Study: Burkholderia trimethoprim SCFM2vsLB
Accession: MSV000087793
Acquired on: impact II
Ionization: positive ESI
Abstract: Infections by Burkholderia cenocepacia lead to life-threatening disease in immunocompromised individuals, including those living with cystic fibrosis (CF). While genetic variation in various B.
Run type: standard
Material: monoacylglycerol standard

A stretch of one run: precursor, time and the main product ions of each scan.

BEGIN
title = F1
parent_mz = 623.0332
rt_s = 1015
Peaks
623.031; 999 | 540.007; 859 | 477.990; 371 | 393.970; 336 | 475.996; 282
558.017; 266 | 413.977; 218 | 331.953; 209 | 415.972; 208 | 289.944; 198
END

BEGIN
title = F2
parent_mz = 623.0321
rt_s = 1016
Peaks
623.032; 999 | 540.006; 825 | 477.991; 494 | 393.970; 436 | 455.986; 288
475.993; 270 | 331.955; 265 | 558.019; 260 | 413.979; 241 | 289.943; 205
END

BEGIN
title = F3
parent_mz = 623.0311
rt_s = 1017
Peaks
623.031; 999 | 540.006; 876 | 477.989; 567 | 393.972; 433 | 558.017; 360
455.989; 344 | 475.995; 331 | 289.943; 307 | 331.954; 249 | 351.961; 207
END

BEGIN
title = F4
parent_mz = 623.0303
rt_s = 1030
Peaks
623.031; 999 | 540.007; 737 | 477.990; 412 | 393.970; 341 | 475.993; 255
558.015; 247 | 331.953; 225 | 455.985; 215 | 413.978; 210 | 351.958; 207
END

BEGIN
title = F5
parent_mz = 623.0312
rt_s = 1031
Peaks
623.029; 999 | 540.006; 754 | 393.971; 435 | 477.988; 374 | 475.993; 274
331.954; 254 | 558.017; 225 | 455.988; 220 | 415.974; 192 | 413.977; 184
END

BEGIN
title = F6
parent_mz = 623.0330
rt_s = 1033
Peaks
540.006; 999 | 623.032; 869 | 393.970; 473 | 477.990; 462 | 475.995; 380
558.016; 373 | 331.954; 360 | 413.976; 331 | 455.987; 311 | 415.973; 277
END

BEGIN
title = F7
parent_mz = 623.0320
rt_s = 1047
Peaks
623.031; 999 | 540.007; 757 | 393.970; 463 | 477.990; 376 | 475.993; 337
455.992; 312 | 331.955; 279 | 558.021; 271 | 413.979; 253 | 289.942; 220
END

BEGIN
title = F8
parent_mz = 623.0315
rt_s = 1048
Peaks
623.032; 999 | 540.006; 790 | 393.970; 488 | 477.990; 462 | 475.995; 340
413.976; 316 | 331.955; 295 | 558.017; 270 | 455.990; 267 | 351.961; 217
END

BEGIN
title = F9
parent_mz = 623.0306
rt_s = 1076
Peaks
623.030; 999 | 540.005; 975 | 477.991; 415 | 475.992; 305 | 621.311; 279
223.050; 265 | 415.974; 258 | 331.954; 248
END

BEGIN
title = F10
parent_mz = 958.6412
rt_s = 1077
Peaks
621.310; 999 | 622.314; 330 | 509.184; 256 | 279.115; 190 | 335.178; 159
271.206; 128 | 223.052; 111 | 565.246; 91 | 453.122; 88 | 510.191; 82
END

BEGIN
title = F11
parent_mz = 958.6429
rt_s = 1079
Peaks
621.310; 999 | 622.313; 399 | 509.185; 309 | 279.115; 182 | 335.178; 158
271.206; 149 | 223.052; 125 | 565.249; 97 | 510.188; 93 | 453.122; 93
END

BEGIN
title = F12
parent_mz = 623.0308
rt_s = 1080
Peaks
621.310; 999 | 223.052; 670 | 279.115; 604 | 623.032; 405 | 509.187; 330
271.206; 261 | 453.122; 247 | 540.007; 226 | 565.248; 223 | 215.143; 220
END

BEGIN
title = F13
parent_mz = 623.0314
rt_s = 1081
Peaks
621.310; 999 | 223.051; 663 | 279.114; 527 | 623.031; 389 | 509.186; 367
453.124; 286 | 565.248; 209 | 271.205; 188 | 215.142; 153 | 540.008; 148
END

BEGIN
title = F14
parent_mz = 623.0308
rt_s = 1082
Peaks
621.310; 999 | 223.052; 970 | 279.115; 766 | 623.033; 448 | 509.187; 400
453.124; 340 | 271.206; 312 | 215.143; 246 | 540.010; 227 | 565.248; 223
END

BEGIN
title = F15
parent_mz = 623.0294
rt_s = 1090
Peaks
623.032; 999 | 540.006; 925 | 477.990; 515 | 393.972; 404 | 223.053; 356
558.017; 307 | 415.971; 282 | 331.956; 277 | 475.994; 269 | 455.988; 260
END

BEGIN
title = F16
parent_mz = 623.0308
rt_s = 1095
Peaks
623.031; 999 | 540.007; 729 | 475.993; 320 | 393.971; 293 | 455.988; 293
558.017; 293 | 477.986; 286 | 331.954; 208 | 289.945; 195 | 415.973; 189
END

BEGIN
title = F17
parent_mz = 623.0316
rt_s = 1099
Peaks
623.031; 999 | 540.006; 718 | 393.970; 330 | 477.989; 304 | 475.994; 287
331.954; 267 | 558.015; 242 | 455.989; 224 | 413.976; 198 | 289.943; 165
END

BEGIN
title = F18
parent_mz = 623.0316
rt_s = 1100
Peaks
623.032; 999 | 540.006; 622 | 393.972; 450 | 477.989; 384 | 558.014; 233
331.953; 224 | 475.998; 210 | 351.957; 175 | 125.992; 166 | 413.979; 165
END

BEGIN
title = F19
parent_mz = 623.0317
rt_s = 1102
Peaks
540.007; 999 | 623.031; 956 | 477.992; 552 | 393.970; 491 | 475.994; 447
558.017; 391 | 413.975; 370 | 331.953; 369 | 455.988; 324 | 415.973; 282
END

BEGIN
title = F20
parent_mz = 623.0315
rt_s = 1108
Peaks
623.030; 999 | 119.085; 777 | 540.006; 777 | 477.989; 427 | 475.994; 391
393.971; 376 | 558.019; 292 | 413.978; 282 | 331.954; 253 | 455.990; 216
END

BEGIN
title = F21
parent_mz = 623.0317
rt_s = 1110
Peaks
623.031; 999 | 119.085; 801 | 540.009; 766 | 477.989; 424 | 393.970; 382
413.978; 369 | 475.991; 325 | 558.014; 308 | 331.951; 237 | 455.987; 236
END

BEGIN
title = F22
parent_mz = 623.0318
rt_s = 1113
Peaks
623.033; 999 | 540.006; 756 | 119.085; 668 | 477.990; 454 | 393.971; 403
413.978; 381 | 475.996; 378 | 331.954; 339 | 558.018; 338 | 455.988; 284
END

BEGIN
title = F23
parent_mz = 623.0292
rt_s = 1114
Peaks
623.031; 999 | 540.008; 850 | 477.990; 558 | 393.972; 459 | 119.086; 401
475.995; 392 | 331.954; 317 | 455.990; 296 | 415.971; 284 | 413.975; 270
END

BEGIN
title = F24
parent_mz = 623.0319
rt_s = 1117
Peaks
623.033; 999 | 540.006; 740 | 477.988; 398 | 393.970; 382 | 475.995; 374
331.953; 357 | 558.018; 329 | 413.975; 307 | 415.974; 239 | 455.987; 216
END

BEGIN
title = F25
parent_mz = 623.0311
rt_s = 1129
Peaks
623.032; 999 | 540.008; 947 | 393.970; 484 | 477.990; 435 | 475.994; 349
331.954; 341 | 455.989; 325 | 558.016; 302 | 413.977; 281 | 415.973; 273
END

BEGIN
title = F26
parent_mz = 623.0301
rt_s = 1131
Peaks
623.033; 999 | 540.008; 688 | 477.990; 479 | 393.970; 421 | 455.989; 322
475.992; 304 | 415.976; 277 | 413.977; 231 | 331.954; 221 | 558.014; 217
END

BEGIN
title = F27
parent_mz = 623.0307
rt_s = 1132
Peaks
623.032; 999 | 540.007; 810 | 477.990; 441 | 393.970; 438 | 475.996; 351
558.018; 313 | 413.979; 293 | 455.987; 281 | 331.954; 261 | 415.973; 219
END

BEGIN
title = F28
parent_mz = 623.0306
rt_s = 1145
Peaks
623.030; 999 | 540.008; 617 | 477.989; 288 | 558.017; 251 | 393.969; 218
455.988; 210 | 413.976; 209 | 475.996; 207 | 415.972; 198 | 331.954; 186
END

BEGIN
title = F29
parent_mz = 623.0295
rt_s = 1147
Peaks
540.006; 999 | 623.032; 991 | 477.988; 517 | 393.972; 467 | 413.976; 413
558.014; 406 | 331.952; 339 | 475.993; 309 | 455.989; 283 | 415.971; 272
END

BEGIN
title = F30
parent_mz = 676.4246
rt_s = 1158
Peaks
676.426; 999 | 338.341; 100
END

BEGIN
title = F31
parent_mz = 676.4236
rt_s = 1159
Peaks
676.426; 999 | 338.342; 93
END

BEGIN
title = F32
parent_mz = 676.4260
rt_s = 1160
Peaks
676.424; 999 | 338.342; 84
END

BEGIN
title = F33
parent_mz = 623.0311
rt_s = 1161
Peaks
623.031; 999 | 540.006; 806 | 393.971; 466 | 413.977; 364 | 477.990; 335
558.016; 315 | 455.987; 295 | 415.973; 290 | 331.954; 268 | 475.993; 263
END

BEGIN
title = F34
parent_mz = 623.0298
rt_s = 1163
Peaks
623.032; 999 | 540.006; 720 | 477.991; 367 | 393.971; 350 | 413.976; 330
331.954; 292 | 558.017; 286 | 475.994; 283 | 415.971; 259 | 455.987; 219
END

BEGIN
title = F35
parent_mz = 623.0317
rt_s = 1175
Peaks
623.032; 999 | 540.006; 685 | 393.969; 401 | 477.990; 346 | 475.993; 309
558.019; 280 | 331.954; 273 | 351.962; 225 | 455.988; 222 | 413.977; 218
END

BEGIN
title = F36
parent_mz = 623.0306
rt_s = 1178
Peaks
623.032; 999 | 540.006; 628 | 477.992; 270 | 393.969; 247 | 455.988; 234
331.953; 210 | 475.995; 188 | 558.018; 186 | 415.973; 165 | 413.974; 156
END

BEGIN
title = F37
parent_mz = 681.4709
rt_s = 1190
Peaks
119.085; 999 | 120.089; 118 | 681.473; 105 | 133.065; 30
END

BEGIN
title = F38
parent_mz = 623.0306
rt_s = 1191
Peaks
623.033; 999 | 540.005; 758 | 477.989; 443 | 558.017; 308 | 475.991; 308
393.971; 288 | 413.976; 229 | 415.974; 211 | 331.953; 210 | 289.943; 179
END

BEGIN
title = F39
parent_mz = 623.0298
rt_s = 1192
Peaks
623.033; 999 | 540.007; 973 | 477.988; 529 | 393.971; 522 | 413.977; 397
558.018; 384 | 415.974; 369 | 475.996; 337 | 331.952; 336 | 455.987; 329
END

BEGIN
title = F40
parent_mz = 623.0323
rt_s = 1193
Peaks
623.032; 999 | 540.006; 835 | 477.989; 578 | 393.971; 490 | 331.954; 405
475.994; 400 | 455.989; 369 | 413.977; 305 | 558.016; 287 | 415.973; 270
END

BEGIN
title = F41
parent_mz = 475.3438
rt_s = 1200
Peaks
475.345; 999 | 193.017; 719 | 267.090; 229 | 249.079; 211 | 150.970; 166
209.011; 160 | 211.026; 151 | 166.965; 122 | 194.017; 122 | 136.953; 111
END

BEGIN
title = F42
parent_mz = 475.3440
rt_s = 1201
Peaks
193.016; 999 | 475.345; 977 | 249.079; 336 | 267.089; 299 | 209.011; 284
150.969; 262 | 211.027; 259 | 194.016; 195 | 283.087; 191 | 166.964; 172
END

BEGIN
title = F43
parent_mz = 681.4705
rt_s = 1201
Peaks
119.085; 999 | 681.471; 129 | 120.089; 100 | 91.054; 26 | 133.064; 23
END

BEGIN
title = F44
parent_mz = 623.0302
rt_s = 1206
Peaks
623.032; 999 | 540.007; 699 | 393.970; 370 | 477.989; 309 | 558.017; 254
331.954; 245 | 455.988; 237 | 413.977; 194 | 475.995; 193 | 415.973; 179
END

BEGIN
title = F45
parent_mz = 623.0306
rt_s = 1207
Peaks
623.031; 999 | 540.006; 686 | 477.989; 347 | 393.969; 267 | 475.993; 264
455.990; 247 | 331.954; 223 | 558.014; 176 | 413.975; 170 | 351.961; 160
END

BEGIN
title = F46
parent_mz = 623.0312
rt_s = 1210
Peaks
623.031; 999 | 540.005; 728 | 477.990; 387 | 393.972; 301 | 331.952; 233
558.018; 229 | 475.995; 204 | 413.975; 204 | 455.987; 199 | 351.961; 198
END

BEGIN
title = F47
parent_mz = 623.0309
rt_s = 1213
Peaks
623.031; 999 | 540.005; 795 | 477.989; 367 | 393.971; 308 | 331.956; 257
475.997; 247 | 455.986; 233 | 558.016; 202 | 413.977; 185 | 415.971; 151
END

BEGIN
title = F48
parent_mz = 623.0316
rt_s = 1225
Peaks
623.032; 999 | 540.007; 766 | 477.989; 357 | 393.972; 344 | 475.993; 255
558.018; 253 | 331.954; 228 | 413.976; 214 | 455.985; 200 | 125.992; 169
END

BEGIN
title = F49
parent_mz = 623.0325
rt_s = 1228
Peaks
623.032; 999 | 540.009; 651 | 477.988; 399 | 393.972; 346 | 475.992; 266
331.953; 263 | 558.018; 260 | 455.985; 193 | 413.976; 188 | 415.972; 173
END

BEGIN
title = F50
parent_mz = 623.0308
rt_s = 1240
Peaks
623.031; 999 | 540.006; 688 | 477.988; 434 | 393.971; 364 | 475.996; 350
413.978; 245 | 331.954; 237 | 558.019; 233 | 455.988; 228 | 289.942; 210
END

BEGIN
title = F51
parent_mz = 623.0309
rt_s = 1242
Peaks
623.031; 999 | 540.005; 698 | 393.969; 410 | 477.989; 409 | 475.992; 309
455.988; 260 | 413.979; 257 | 558.017; 235 | 269.938; 230 | 331.954; 225
END

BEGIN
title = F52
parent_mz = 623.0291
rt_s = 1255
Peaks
623.033; 999 | 540.006; 662 | 477.991; 391 | 393.970; 335 | 475.994; 327
455.989; 310 | 558.015; 295 | 413.977; 269 | 351.959; 259 | 331.954; 243
END

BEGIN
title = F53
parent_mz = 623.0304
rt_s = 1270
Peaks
623.031; 999 | 540.006; 865 | 393.970; 477 | 477.989; 463 | 331.952; 419
558.015; 285 | 455.990; 283 | 475.991; 269 | 413.976; 265 | 415.972; 236
END

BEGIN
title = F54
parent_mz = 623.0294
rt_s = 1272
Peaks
623.032; 999 | 540.006; 781 | 477.989; 524 | 393.972; 380 | 413.975; 332
475.993; 331 | 558.018; 294 | 331.952; 283 | 455.986; 246 | 415.971; 210
END

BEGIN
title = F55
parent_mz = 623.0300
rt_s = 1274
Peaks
623.033; 999 | 540.009; 726 | 477.989; 466 | 393.971; 386 | 558.018; 301
475.993; 276 | 331.954; 246 | 413.975; 243 | 455.987; 238 | 125.991; 134
END

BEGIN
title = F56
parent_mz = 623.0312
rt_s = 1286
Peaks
623.032; 999 | 540.008; 772 | 393.971; 491 | 477.992; 374 | 455.986; 283
475.993; 281 | 558.018; 234 | 331.953; 227 | 289.946; 200 | 415.976; 199
END

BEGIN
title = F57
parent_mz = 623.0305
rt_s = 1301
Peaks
623.031; 999 | 540.008; 780 | 477.988; 364 | 393.970; 346 | 475.994; 332
331.954; 312 | 558.016; 287 | 455.989; 285 | 415.972; 274 | 289.943; 222
END

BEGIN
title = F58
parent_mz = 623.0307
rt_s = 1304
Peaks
623.031; 999 | 540.005; 713 | 475.994; 316 | 477.991; 311 | 393.972; 287
558.019; 281 | 455.992; 264 | 331.953; 195 | 351.962; 187 | 415.974; 181
END

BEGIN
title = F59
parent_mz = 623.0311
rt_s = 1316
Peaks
623.031; 999 | 540.007; 712 | 393.969; 400 | 477.990; 386 | 455.988; 339
475.999; 328 | 558.018; 263 | 413.974; 235 | 331.955; 232 | 415.971; 209
END

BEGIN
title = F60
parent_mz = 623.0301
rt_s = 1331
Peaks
540.007; 999 | 623.031; 979 | 475.994; 505 | 477.989; 426 | 393.972; 420
558.013; 392 | 331.952; 368 | 455.989; 367 | 413.977; 257 | 351.960; 249
END

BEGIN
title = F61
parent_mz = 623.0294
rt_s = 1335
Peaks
623.033; 999 | 540.005; 720 | 393.970; 421 | 477.989; 323 | 475.994; 309
558.016; 236 | 331.955; 224 | 415.974; 200 | 413.975; 187
END

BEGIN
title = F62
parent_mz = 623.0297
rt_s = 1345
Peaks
623.032; 999 | 540.008; 925 | 393.971; 639 | 477.991; 474 | 475.995; 350
413.980; 322 | 455.987; 309 | 331.954; 299 | 558.017; 265 | 415.973; 264
END

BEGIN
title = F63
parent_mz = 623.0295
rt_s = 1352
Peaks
623.030; 999 | 540.006; 866 | 477.988; 461 | 393.970; 416 | 475.994; 329
331.953; 294 | 455.990; 286 | 289.943; 269
END

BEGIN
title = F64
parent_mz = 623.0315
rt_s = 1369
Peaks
623.032; 999 | 540.006; 750 | 477.992; 368 | 393.970; 317 | 455.988; 283
558.015; 233 | 475.993; 224 | 331.952; 164
END

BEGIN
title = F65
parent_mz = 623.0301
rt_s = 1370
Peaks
623.030; 999 | 540.005; 741 | 477.993; 360 | 393.970; 289 | 455.986; 236
413.978; 224 | 475.992; 218 | 331.955; 215 | 558.015; 195 | 415.971; 188
END

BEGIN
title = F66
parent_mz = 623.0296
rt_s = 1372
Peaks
623.032; 999 | 540.005; 731 | 477.989; 427 | 393.970; 425 | 331.953; 271
475.995; 261 | 558.015; 257 | 455.988; 225 | 415.974; 210 | 351.960; 196
END

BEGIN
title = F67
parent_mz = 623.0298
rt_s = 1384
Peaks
623.032; 999 | 540.005; 687 | 393.970; 449 | 477.988; 409 | 558.018; 262
455.987; 261 | 413.977; 257 | 475.993; 241 | 331.952; 233 | 415.973; 184
END

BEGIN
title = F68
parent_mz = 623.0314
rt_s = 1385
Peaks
623.032; 999 | 540.005; 976 | 477.990; 503 | 393.970; 441 | 455.987; 404
413.978; 381 | 558.018; 355 | 331.954; 330 | 475.994; 301 | 415.973; 260
END

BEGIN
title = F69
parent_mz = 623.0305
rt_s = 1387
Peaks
623.032; 999 | 540.005; 725 | 477.991; 369 | 393.971; 347 | 455.986; 284
331.954; 243 | 558.017; 243 | 475.994; 231 | 413.978; 209 | 289.943; 184
END

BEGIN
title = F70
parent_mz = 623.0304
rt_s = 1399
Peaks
623.031; 999 | 540.006; 876 | 393.970; 467 | 477.989; 401 | 475.996; 320
331.953; 308 | 413.977; 284 | 558.016; 281 | 455.987; 254 | 351.960; 203
END

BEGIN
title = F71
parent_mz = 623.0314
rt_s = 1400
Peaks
623.034; 999 | 540.006; 921 | 393.970; 562 | 477.989; 495 | 558.016; 391
331.953; 383 | 475.994; 326 | 413.977; 301 | 455.989; 279 | 351.959; 260
END

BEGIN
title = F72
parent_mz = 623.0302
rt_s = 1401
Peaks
623.031; 999 | 540.007; 785 | 393.970; 468 | 477.990; 398 | 475.994; 379
558.014; 292 | 331.953; 261 | 455.986; 257 | 413.977; 242 | 415.972; 226
END

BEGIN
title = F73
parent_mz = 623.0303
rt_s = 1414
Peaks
623.032; 999 | 540.007; 800 | 477.990; 548 | 393.971; 535 | 475.994; 383
331.954; 325 | 413.976; 301 | 558.017; 301 | 455.989; 283 | 289.945; 265
END

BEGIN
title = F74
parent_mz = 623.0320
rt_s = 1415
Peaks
623.031; 999 | 540.005; 827 | 393.971; 456 | 477.992; 451 | 331.954; 351
475.994; 341 | 455.988; 308 | 413.978; 292 | 558.017; 281 | 415.973; 216
END

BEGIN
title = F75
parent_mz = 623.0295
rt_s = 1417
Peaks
623.030; 999 | 540.007; 818 | 477.992; 456 | 393.970; 406 | 475.992; 343
455.988; 307 | 558.018; 303 | 331.953; 287 | 415.973; 277 | 413.976; 237
END

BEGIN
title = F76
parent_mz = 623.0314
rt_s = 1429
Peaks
623.032; 999 | 540.006; 766 | 393.971; 443 | 477.990; 320 | 331.954; 293
475.995; 286 | 558.019; 273 | 413.977; 243 | 455.987; 241 | 415.971; 222
END

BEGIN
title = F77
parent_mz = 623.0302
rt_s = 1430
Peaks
623.031; 999 | 540.006; 832 | 477.989; 548 | 393.971; 502 | 331.954; 374
413.976; 344 | 475.995; 327 | 455.987; 325 | 415.971; 303 | 558.016; 283
END

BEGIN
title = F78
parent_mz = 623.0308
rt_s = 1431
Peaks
623.031; 999 | 540.008; 772 | 393.971; 513 | 477.990; 440 | 558.017; 384
475.996; 343 | 413.978; 298 | 455.989; 275 | 351.960; 274 | 331.953; 266
END

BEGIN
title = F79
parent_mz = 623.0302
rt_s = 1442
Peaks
623.032; 999 | 540.007; 602 | 477.987; 355 | 393.971; 320 | 455.985; 285
413.975; 271 | 331.956; 266 | 475.994; 262 | 415.971; 224 | 351.959; 205
END

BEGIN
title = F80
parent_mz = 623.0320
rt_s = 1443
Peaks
623.032; 999 | 540.006; 787 | 477.991; 363 | 393.975; 329 | 475.994; 328
558.016; 282 | 455.989; 263 | 415.972; 245 | 413.977; 240 | 351.960; 232
END

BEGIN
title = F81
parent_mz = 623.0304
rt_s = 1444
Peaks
540.007; 999 | 623.033; 894 | 477.990; 532 | 455.989; 480 | 393.971; 443
413.976; 408 | 289.943; 370 | 475.997; 330 | 331.954; 328 | 558.019; 326
END

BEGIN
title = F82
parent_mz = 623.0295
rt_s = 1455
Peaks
623.032; 999 | 540.008; 685 | 393.972; 432 | 477.990; 392 | 558.017; 296
413.979; 285 | 331.956; 251 | 455.988; 243 | 475.993; 203
END

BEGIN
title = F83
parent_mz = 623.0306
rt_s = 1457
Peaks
623.032; 999 | 540.006; 758 | 477.990; 415 | 393.973; 392 | 558.014; 304
455.986; 294 | 475.996; 290
END

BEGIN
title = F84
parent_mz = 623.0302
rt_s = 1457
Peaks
540.006; 999 | 623.031; 969 | 477.989; 632 | 393.971; 550 | 475.997; 451
413.978; 421 | 455.988; 382 | 558.018; 325
END

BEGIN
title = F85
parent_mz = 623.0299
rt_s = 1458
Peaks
623.030; 999 | 540.007; 690 | 477.991; 491 | 393.970; 457 | 475.993; 325
331.953; 298 | 558.018; 278 | 351.959; 237 | 415.972; 211
END

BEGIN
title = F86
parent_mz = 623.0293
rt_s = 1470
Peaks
623.032; 999 | 540.008; 785 | 477.989; 414 | 393.970; 321 | 558.019; 315
331.956; 289 | 413.976; 243
END
